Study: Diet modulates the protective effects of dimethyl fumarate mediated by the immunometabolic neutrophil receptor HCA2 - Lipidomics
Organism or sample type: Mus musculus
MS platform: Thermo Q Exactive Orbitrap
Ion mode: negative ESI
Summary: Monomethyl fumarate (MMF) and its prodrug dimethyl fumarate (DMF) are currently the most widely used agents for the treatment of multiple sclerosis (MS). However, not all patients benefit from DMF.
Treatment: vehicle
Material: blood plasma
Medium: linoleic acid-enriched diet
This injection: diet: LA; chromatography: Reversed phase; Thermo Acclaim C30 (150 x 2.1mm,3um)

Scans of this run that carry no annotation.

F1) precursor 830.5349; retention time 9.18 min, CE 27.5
• 78.9595 = 3
• 91.9729 = 2
• 168.0443 = 6
• 169.0480 = 2
• 224.0694 = 4
• 279.2331 = 99
• 280.2365 = 100
• 281.2455 = 60
• 282.2523 = 44
• 282.2834 = 2
• 283.2558 = 17
• 327.2330 = 9
• 507.3307 = 2
• 508.3314 = 3
• 770.5634 = 10

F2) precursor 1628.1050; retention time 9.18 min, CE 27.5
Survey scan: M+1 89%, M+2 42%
• 112.9871 = 100
• 124.2403 = 8
• 158.7062 = 9
• 170.4303 = 11
• 213.8576 = 12
• 217.9245 = 11
• 255.2337 = 26
• 279.2335 = 46
• 364.6398 = 15
• 499.2115 = 16
• 742.5471 = 26
• 770.3047 = 21

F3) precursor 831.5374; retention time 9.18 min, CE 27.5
• 78.9591 = 4
• 91.9774 = 9
• 97.9076 = 3
• 143.0268 = 3
• 168.0429 = 4
• 182.9813 = 3
• 224.0685 = 5
• 279.2327 = 85
• 280.2364 = 100
• 281.2416 = 63
• 282.2514 = 51
• 283.2551 = 23
• 284.2540 = 7
• 327.2319 = 6
• 328.2354 = 12
• 508.3342 = 4
• 521.3107 = 3
• 617.2360 = 3
• 717.4508 = 3
• 738.1237 = 3
• 771.5604 = 8

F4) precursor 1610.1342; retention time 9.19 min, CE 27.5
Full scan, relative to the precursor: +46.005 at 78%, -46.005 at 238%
• 122.6484 = 8
• 147.5961 = 8
• 187.4988 = 11
• 205.3129 = 10
• 209.2329 = 13
• 253.6620 = 13
• 255.2329 = 27
• 279.2333 = 100
• 281.2489 = 60
• 303.2337 = 79
• 442.3600 = 17
• 535.4562 = 16
• 628.9294 = 15
• 742.5396 = 30
• 792.5629 = 22

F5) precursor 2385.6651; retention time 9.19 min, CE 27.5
• 175.2601 = 26
• 190.3794 = 27
• 224.4317 = 30
• 279.2332 = 100
• 433.1257 = 39
• 972.1153 = 55
• 1603.8043 = 56
• 1893.8271 = 53

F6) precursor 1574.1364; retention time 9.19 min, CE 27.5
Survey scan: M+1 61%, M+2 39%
• 145.2908 = 8
• 147.0414 = 7
• 150.3308 = 8
• 179.6636 = 9
• 189.0295 = 8
• 189.9252 = 9
• 255.2329 = 17
• 279.2336 = 100
• 295.8077 = 13
• 451.8736 = 13
• 742.5364 = 19
• 1146.1355 = 17
• 1491.2142 = 19

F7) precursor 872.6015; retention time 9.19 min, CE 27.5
• 89.0249 = 100
• 91.9716 = 12
• 91.9779 = 18
• 104.0863 = 5
• 112.9870 = 38
• 120.1108 = 6
• 166.1899 = 6
• 174.9000 = 5
• 279.2329 = 17
• 584.8000 = 7

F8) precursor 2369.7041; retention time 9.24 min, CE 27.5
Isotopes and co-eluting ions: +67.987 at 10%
• 255.2327 = 11
• 255.2572 = 3
• 279.2330 = 100
• 280.2367 = 9
• 281.2487 = 28
• 282.2510 = 3
• 311.5071 = 2
• 319.8125 = 2
• 366.8719 = 3
• 458.9955 = 3
• 674.8444 = 3
• 742.5383 = 14
• 768.5550 = 35
• 769.5636 = 9
• 1627.1442 = 3
• 1751.1157 = 3

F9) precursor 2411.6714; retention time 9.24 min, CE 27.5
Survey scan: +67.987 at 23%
• 202.8607 = 39
• 206.5373 = 39
• 279.2325 = 100
• 284.0681 = 46
• 300.0775 = 48
• 322.1878 = 51
• 368.9752 = 47
• 728.2905 = 54
• 810.4225 = 65
• 966.5580 = 57
• 1218.5950 = 65
• 1415.0601 = 64

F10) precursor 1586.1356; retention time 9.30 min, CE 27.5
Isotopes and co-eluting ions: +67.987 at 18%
• 255.2336 = 16
• 279.2332 = 100
• 281.2488 = 21
• 480.3093 = 4
• 506.3264 = 3
• 742.5396 = 16
• 768.5555 = 18

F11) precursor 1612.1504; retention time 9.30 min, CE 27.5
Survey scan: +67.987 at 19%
• 168.0435 = 2
• 224.0705 = 2
• 279.2330 = 100
• 281.2488 = 43
• 488.3161 = 2
• 506.3245 = 8
• 768.5560 = 34

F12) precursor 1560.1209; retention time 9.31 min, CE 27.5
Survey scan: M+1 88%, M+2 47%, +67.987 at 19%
• 255.2335 = 33
• 279.2330 = 100
• 480.3076 = 6
• 742.5413 = 38

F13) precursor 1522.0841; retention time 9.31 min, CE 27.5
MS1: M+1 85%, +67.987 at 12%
• 125.8008 = 3
• 141.3711 = 3
• 150.2059 = 3
• 150.4690 = 3
• 160.7921 = 3
• 168.0298 = 3
• 255.2335 = 28
• 259.2428 = 5
• 281.2492 = 12
• 303.2331 = 100
• 452.2779 = 8
• 738.5095 = 13
• 741.3830 = 3
• 955.3920 = 4

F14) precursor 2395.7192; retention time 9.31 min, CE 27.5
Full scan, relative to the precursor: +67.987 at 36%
• 174.6406 = 19
• 279.2330 = 100
• 281.2207 = 21
• 281.2491 = 53
• 351.9683 = 22
• 378.5821 = 22
• 409.1719 = 24
• 411.1206 = 24
• 768.5558 = 52

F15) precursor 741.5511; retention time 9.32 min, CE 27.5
• 83.8822 = 13
• 91.9746 = 51
• 174.1310 = 16
• 237.2486 = 14
• 241.2179 = 46
• 255.2333 = 27
• 256.2367 = 47
• 257.2411 = 22
• 288.2933 = 100
• 289.2962 = 63
• 303.2327 = 47
• 304.2364 = 80
• 305.2392 = 70
• 306.2415 = 28
• 477.2445 = 15

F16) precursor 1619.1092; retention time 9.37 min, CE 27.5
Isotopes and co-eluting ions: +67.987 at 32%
• 130.3752 = 3
• 152.9980 = 3
• 241.0126 = 17
• 255.2325 = 25
• 281.2483 = 24
• 287.5661 = 4
• 297.0379 = 4
• 391.2264 = 14
• 401.1003 = 4
• 404.6193 = 4
• 468.0550 = 5
• 529.2909 = 5
• 553.2774 = 12
• 652.1293 = 5
• 835.5349 = 100

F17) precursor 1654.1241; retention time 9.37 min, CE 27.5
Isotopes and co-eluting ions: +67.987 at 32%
• 132.6740 = 27
• 193.7467 = 32
• 274.8683 = 44
• 279.2332 = 100
• 281.2488 = 44
• 374.2275 = 42
• 444.7817 = 55
• 571.0024 = 46
• 1013.7524 = 56
• 1151.4969 = 54
• 1500.7285 = 65

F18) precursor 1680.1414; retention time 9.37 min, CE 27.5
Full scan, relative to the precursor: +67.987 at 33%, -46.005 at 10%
• 135.9193 = 47
• 136.7164 = 43
• 160.8867 = 44
• 170.9420 = 50
• 226.3796 = 54
• 226.6138 = 57
• 294.0074 = 62
• 437.9079 = 74
• 497.7083 = 75
• 594.1216 = 95
• 599.2923 = 71
• 684.0863 = 74
• 1055.2860 = 100

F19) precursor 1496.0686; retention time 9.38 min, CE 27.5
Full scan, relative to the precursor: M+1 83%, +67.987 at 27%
• 157.1068 = 14
• 197.0520 = 14
• 255.2325 = 43
• 303.2327 = 100
• 403.8599 = 14
• 533.7324 = 15
• 700.9246 = 18

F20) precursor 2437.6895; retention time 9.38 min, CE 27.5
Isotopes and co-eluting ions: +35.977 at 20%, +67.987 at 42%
• 193.6537 = 55
• 279.2320 = 92
• 933.3218 = 72
• 1466.9615 = 98
• 1853.9645 = 100

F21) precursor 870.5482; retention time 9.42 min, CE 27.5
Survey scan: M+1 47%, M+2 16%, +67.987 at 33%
• 91.9776 = 6
• 94.0691 = 2
• 112.9872 = 100
• 138.0181 = 3
• 157.0900 = 2
• 172.2115 = 3
• 178.9647 = 3
• 243.2335 = 3
• 329.7222 = 3
• 571.5875 = 3
• 702.9886 = 3

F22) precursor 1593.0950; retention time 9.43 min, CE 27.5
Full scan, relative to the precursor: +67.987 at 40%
• 124.1339 = 7
• 124.8626 = 7
• 152.9969 = 7
• 153.0720 = 6
• 155.3149 = 7
• 171.4799 = 10
• 185.0785 = 9
• 191.0069 = 9
• 209.2096 = 8
• 223.0634 = 10
• 241.0122 = 42
• 255.2335 = 47
• 281.2492 = 31
• 329.7381 = 10
• 341.6854 = 11
• 411.4229 = 11
• 452.6753 = 12
• 463.7137 = 13
• 652.0460 = 12
• 752.9849 = 13
• 835.5396 = 100
• 836.5410 = 82
• 1046.3615 = 14
• 1479.6440 = 17

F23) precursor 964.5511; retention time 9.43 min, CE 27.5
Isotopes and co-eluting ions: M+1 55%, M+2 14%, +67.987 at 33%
• 72.0408 = 10
• 76.0112 = 11
• 91.9748 = 51
• 112.9872 = 100
• 126.8866 = 13
• 255.9419 = 13
• 291.6936 = 12

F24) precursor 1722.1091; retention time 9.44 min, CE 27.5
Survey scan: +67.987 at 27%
• 126.0399 = 43
• 136.3611 = 38
• 213.9425 = 61
• 216.7118 = 56
• 236.2963 = 68
• 254.5694 = 71
• 654.4680 = 73
• 856.8594 = 83
• 912.2189 = 87
• 936.7239 = 100
• 936.9183 = 88

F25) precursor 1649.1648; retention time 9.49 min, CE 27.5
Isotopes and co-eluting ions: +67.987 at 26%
• 134.1254 = 46
• 137.5830 = 54
• 139.5247 = 45
• 157.5060 = 52
• 194.3122 = 65
• 245.2028 = 69
• 265.2228 = 83
• 283.9706 = 66
• 305.2510 = 81
• 380.6129 = 74
• 894.6494 = 82
• 1074.3555 = 100
• 1348.0690 = 95

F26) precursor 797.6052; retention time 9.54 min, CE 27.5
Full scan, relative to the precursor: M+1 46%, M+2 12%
• 91.9744 = 2
• 168.0440 = 3
• 241.2178 = 33
• 287.2858 = 2
• 288.2928 = 100
• 466.2949 = 5
• 737.5844 = 7

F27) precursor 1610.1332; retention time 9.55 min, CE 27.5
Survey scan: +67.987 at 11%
• 120.3396 = 7
• 133.4864 = 7
• 198.4711 = 9
• 255.2333 = 68
• 272.9024 = 10
• 279.2332 = 100
• 285.2590 = 14
• 329.2170 = 11
• 329.2487 = 59
• 364.7908 = 12
• 455.5643 = 11
• 490.1715 = 15
• 608.1939 = 14
• 742.5412 = 33
• 792.5527 = 33
• 891.5355 = 14
• 1178.1877 = 16

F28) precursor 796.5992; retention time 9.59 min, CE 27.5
• 91.9728 = 3
• 168.0443 = 3
• 241.2178 = 32
• 287.2864 = 100
• 466.2925 = 4
• 736.5793 = 4

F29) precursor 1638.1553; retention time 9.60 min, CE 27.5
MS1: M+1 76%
• 152.9969 = 6
• 223.0018 = 3
• 241.0126 = 19
• 255.2335 = 28
• 256.2368 = 8
• 279.2325 = 6
• 281.2469 = 3
• 283.2648 = 27
• 285.2590 = 3
• 297.0380 = 4
• 303.2328 = 26
• 305.2488 = 49
• 306.2512 = 13
• 329.2487 = 20
• 330.2524 = 10
• 419.2558 = 17
• 480.3154 = 3
• 581.3064 = 13
• 594.3895 = 3
• 599.3185 = 5
• 604.2310 = 3
• 768.5533 = 9
• 769.5596 = 7
• 792.5452 = 5
• 793.5590 = 8
• 794.5707 = 6
• 885.4181 = 2
• 885.5507 = 100

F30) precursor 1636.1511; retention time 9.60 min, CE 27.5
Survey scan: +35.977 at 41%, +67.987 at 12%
• 131.1134 = 3
• 144.2902 = 3
• 168.0440 = 4
• 173.0949 = 3
• 224.0699 = 4
• 255.2336 = 72
• 279.2334 = 10
• 281.2469 = 6
• 285.2591 = 13
• 301.2198 = 4
• 305.2491 = 100
• 329.2490 = 75
• 344.6507 = 4
• 344.7009 = 4
• 473.3831 = 4
• 480.3088 = 14
• 628.6584 = 4
• 768.5576 = 47
• 774.7662 = 6
• 792.5577 = 35

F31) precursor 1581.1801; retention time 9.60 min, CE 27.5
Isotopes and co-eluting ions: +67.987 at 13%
• 132.9796 = 2
• 168.0439 = 5
• 200.0751 = 3
• 224.0699 = 4
• 241.2181 = 28
• 255.2332 = 27
• 279.2344 = 9
• 287.2859 = 6
• 288.2929 = 92
• 305.2488 = 100
• 466.2943 = 5
• 480.3120 = 7
• 509.8656 = 4
• 737.5849 = 28
• 768.5546 = 40
• 995.2236 = 5
• 1401.9622 = 5

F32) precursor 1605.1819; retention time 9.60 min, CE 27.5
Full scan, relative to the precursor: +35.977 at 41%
• 156.3312 = 6
• 241.2179 = 22
• 255.2336 = 35
• 285.2597 = 15
• 288.2930 = 100
• 289.2958 = 20
• 329.2493 = 54
• 330.2517 = 18
• 466.2971 = 10
• 472.9324 = 10
• 579.5883 = 10
• 736.1066 = 11
• 737.5906 = 22
• 738.5838 = 17
• 792.5546 = 12
• 793.5475 = 21

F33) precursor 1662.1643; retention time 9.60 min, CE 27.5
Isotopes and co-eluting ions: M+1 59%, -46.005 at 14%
• 146.4597 = 9
• 150.3969 = 9
• 152.8656 = 10
• 168.0438 = 9
• 189.8859 = 11
• 216.4715 = 10
• 255.2344 = 70
• 256.2367 = 14
• 281.2494 = 32
• 285.2593 = 16
• 305.2489 = 83
• 311.7742 = 12
• 329.2489 = 100
• 330.2538 = 31
• 343.3252 = 12
• 641.6452 = 16
• 768.5555 = 20
• 792.5529 = 19
• 793.5568 = 15
• 794.5744 = 17
• 818.5809 = 14
• 1217.1372 = 17
• 1321.7556 = 16
• 1550.5398 = 16

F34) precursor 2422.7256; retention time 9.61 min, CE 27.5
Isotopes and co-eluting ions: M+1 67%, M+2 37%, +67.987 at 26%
• 241.0130 = 24
• 255.2344 = 13
• 256.2386 = 8
• 283.2652 = 34
• 303.2345 = 21
• 305.2496 = 38
• 329.2505 = 9
• 419.2592 = 17
• 581.3141 = 14
• 609.8029 = 11
• 768.5464 = 10
• 869.5262 = 10
• 885.5509 = 100
• 886.5547 = 37
• 984.3843 = 11
• 1318.9153 = 11
• 2339.5068 = 13

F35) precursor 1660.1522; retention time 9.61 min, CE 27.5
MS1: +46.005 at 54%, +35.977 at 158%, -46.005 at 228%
• 137.0811 = 8
• 168.8310 = 11
• 255.2341 = 50
• 285.2594 = 27
• 306.5645 = 12
• 329.2476 = 100
• 413.6430 = 14
• 480.3127 = 13
• 792.5560 = 48
• 953.4148 = 19
• 1374.4971 = 19

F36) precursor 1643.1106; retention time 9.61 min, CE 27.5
• 125.8983 = 7
• 126.4116 = 5
• 173.1636 = 6
• 241.0122 = 26
• 257.9948 = 7
• 283.2648 = 29
• 301.4147 = 9
• 303.2329 = 21
• 341.8148 = 8
• 419.2568 = 13
• 531.0297 = 8
• 556.7570 = 8
• 581.3121 = 20
• 885.5500 = 100

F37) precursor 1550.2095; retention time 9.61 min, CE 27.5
• 113.3978 = 11
• 123.5912 = 10
• 145.8782 = 12
• 168.0447 = 12
• 179.2609 = 14
• 182.5874 = 13
• 189.8306 = 13
• 205.2743 = 13
• 218.7578 = 13
• 241.2167 = 21
• 288.2924 = 100
• 289.2964 = 36
• 324.9909 = 16
• 519.9529 = 21
• 738.5822 = 21
• 880.3328 = 25
• 1310.4679 = 24

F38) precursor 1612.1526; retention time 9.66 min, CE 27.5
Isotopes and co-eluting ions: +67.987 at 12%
• 168.0435 = 2
• 255.2337 = 35
• 256.2372 = 6
• 279.2326 = 16
• 280.2372 = 4
• 281.2490 = 3
• 305.2129 = 3
• 305.2485 = 100
• 306.2521 = 26
• 335.4760 = 3
• 480.3074 = 5
• 514.2319 = 3
• 555.1499 = 3
• 768.5560 = 24
• 769.5604 = 18
• 1137.2369 = 4
• 1181.0979 = 4

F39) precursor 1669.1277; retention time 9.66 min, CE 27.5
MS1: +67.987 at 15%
• 152.9968 = 9
• 223.0017 = 6
• 241.0122 = 39
• 242.0166 = 3
• 259.0219 = 4
• 283.2643 = 40
• 284.2689 = 10
• 297.0376 = 5
• 303.2330 = 41
• 304.2370 = 11
• 315.0510 = 3
• 419.2580 = 19
• 420.2614 = 4
• 437.2699 = 2
• 581.3110 = 21
• 582.3132 = 6
• 599.3223 = 6
• 601.2818 = 3
• 885.5505 = 100
• 885.7236 = 3
• 886.5541 = 82
• 1354.4475 = 3
• 1356.1055 = 3

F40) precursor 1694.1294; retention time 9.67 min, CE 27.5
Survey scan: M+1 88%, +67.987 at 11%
• 152.5811 = 3
• 152.9965 = 10
• 153.5919 = 3
• 225.9766 = 3
• 241.0129 = 39
• 248.1202 = 4
• 248.4101 = 3
• 259.0215 = 4
• 283.2641 = 37
• 284.2685 = 6
• 297.0362 = 4
• 298.4427 = 3
• 303.2337 = 43
• 304.2362 = 10
• 419.2581 = 23
• 420.2613 = 6
• 581.3116 = 12
• 582.3087 = 5
• 661.3420 = 5
• 860.4875 = 5
• 885.5515 = 100
• 886.5563 = 67
• 1497.2277 = 5

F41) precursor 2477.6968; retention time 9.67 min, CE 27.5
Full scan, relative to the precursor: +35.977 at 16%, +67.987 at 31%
• 241.0123 = 17
• 273.6791 = 9
• 283.2637 = 31
• 301.1809 = 9
• 303.2336 = 30
• 337.7923 = 10
• 439.2972 = 14
• 446.0367 = 11
• 494.4585 = 12
• 581.3166 = 13
• 589.7624 = 11
• 655.2770 = 11
• 885.5506 = 100
• 886.5531 = 31
• 1142.7886 = 14
• 1251.5073 = 15
• 1545.9656 = 15

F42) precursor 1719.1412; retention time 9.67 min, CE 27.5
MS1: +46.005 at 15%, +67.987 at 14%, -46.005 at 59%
• 118.0285 = 6
• 120.1476 = 6
• 147.5692 = 7
• 147.6882 = 6
• 196.9397 = 8
• 235.9202 = 8
• 241.0123 = 21
• 280.7298 = 8
• 283.2635 = 35
• 296.8683 = 9
• 303.2322 = 20
• 357.2076 = 10
• 404.1516 = 9
• 419.2577 = 24
• 581.3103 = 16
• 611.9793 = 13
• 641.7476 = 12
• 847.9744 = 12
• 885.5510 = 100
• 1490.2317 = 13

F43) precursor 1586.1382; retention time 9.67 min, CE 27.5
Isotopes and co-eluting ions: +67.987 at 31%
• 138.0434 = 12
• 143.5094 = 13
• 147.4918 = 17
• 172.2386 = 14
• 235.7790 = 18
• 255.2342 = 55
• 279.2337 = 100
• 305.2484 = 74
• 306.2509 = 17
• 342.8989 = 18
• 389.1097 = 21
• 551.7875 = 30
• 616.8965 = 24
• 625.5803 = 23
• 639.0737 = 20
• 742.5364 = 31
• 743.5513 = 23
• 907.1611 = 24
• 1284.6689 = 26

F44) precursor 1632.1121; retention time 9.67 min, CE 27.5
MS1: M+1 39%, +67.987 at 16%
• 115.8596 = 17
• 136.5471 = 20
• 146.0137 = 16
• 146.4620 = 17
• 241.0114 = 43
• 283.2622 = 28
• 303.2333 = 68
• 352.1271 = 26
• 467.1913 = 27
• 492.4080 = 26
• 502.8108 = 30
• 610.1965 = 28
• 885.5546 = 100
• 886.5542 = 98

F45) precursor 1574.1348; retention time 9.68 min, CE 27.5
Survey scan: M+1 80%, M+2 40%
• 118.2168 = 13
• 137.4613 = 16
• 139.1563 = 16
• 143.9326 = 16
• 149.0918 = 17
• 190.6139 = 21
• 243.6603 = 21
• 255.2333 = 57
• 257.3827 = 23
• 267.2327 = 59
• 279.2329 = 32
• 281.2500 = 42
• 305.2489 = 100
• 496.1001 = 28
• 730.5428 = 41
• 768.5613 = 36
• 1105.8707 = 31

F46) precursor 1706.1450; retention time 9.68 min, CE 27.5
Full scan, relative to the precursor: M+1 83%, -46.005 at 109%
• 141.8450 = 20
• 161.3990 = 21
• 209.6961 = 26
• 234.8714 = 30
• 256.3463 = 32
• 278.8382 = 31
• 303.2321 = 41
• 315.2385 = 38
• 558.4827 = 41
• 885.5508 = 100
• 1022.8185 = 40

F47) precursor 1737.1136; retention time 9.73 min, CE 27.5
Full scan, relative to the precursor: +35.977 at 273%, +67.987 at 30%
• 152.9962 = 6
• 183.0253 = 7
• 217.7123 = 7
• 237.4467 = 7
• 241.0121 = 21
• 246.0355 = 7
• 283.2641 = 20
• 303.2336 = 23
• 419.2584 = 10
• 581.3106 = 10
• 601.3752 = 10
• 722.2167 = 9
• 885.5458 = 100
• 886.5507 = 51
• 928.0301 = 12
• 997.9332 = 11
• 1477.9231 = 12

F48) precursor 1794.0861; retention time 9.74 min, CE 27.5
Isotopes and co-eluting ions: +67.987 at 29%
• 220.3678 = 17
• 241.0110 = 44
• 263.6720 = 20
• 273.5449 = 21
• 283.2644 = 51
• 303.2337 = 43
• 450.0473 = 23
• 581.3134 = 25
• 885.5536 = 100
• 886.5524 = 76
• 1290.1244 = 32
• 1778.7609 = 35

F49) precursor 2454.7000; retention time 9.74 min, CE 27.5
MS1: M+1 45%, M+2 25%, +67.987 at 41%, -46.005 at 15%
• 191.4384 = 14
• 241.0122 = 20
• 280.6142 = 15
• 283.2650 = 34
• 303.2346 = 33
• 372.4145 = 18
• 599.5478 = 21
• 885.5531 = 100
• 886.5573 = 78

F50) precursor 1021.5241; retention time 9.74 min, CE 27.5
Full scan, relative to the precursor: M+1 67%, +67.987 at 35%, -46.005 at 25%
• 91.9716 = 31
• 91.9778 = 48
• 241.0133 = 33
• 257.9025 = 16
• 283.2650 = 44
• 303.2330 = 52
• 307.8523 = 16
• 396.9424 = 16
• 419.2538 = 21
• 585.8232 = 18
• 668.1533 = 18
• 701.5881 = 17
• 885.5479 = 100

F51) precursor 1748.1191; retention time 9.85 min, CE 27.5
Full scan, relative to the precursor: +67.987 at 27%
• 143.8912 = 41
• 152.9970 = 40
• 155.3417 = 41
• 201.3101 = 50
• 241.0126 = 86
• 303.2356 = 68
• 524.5795 = 62
• 659.7585 = 73
• 886.5509 = 100
• 924.7081 = 73
• 1013.0554 = 69
• 1526.1024 = 89
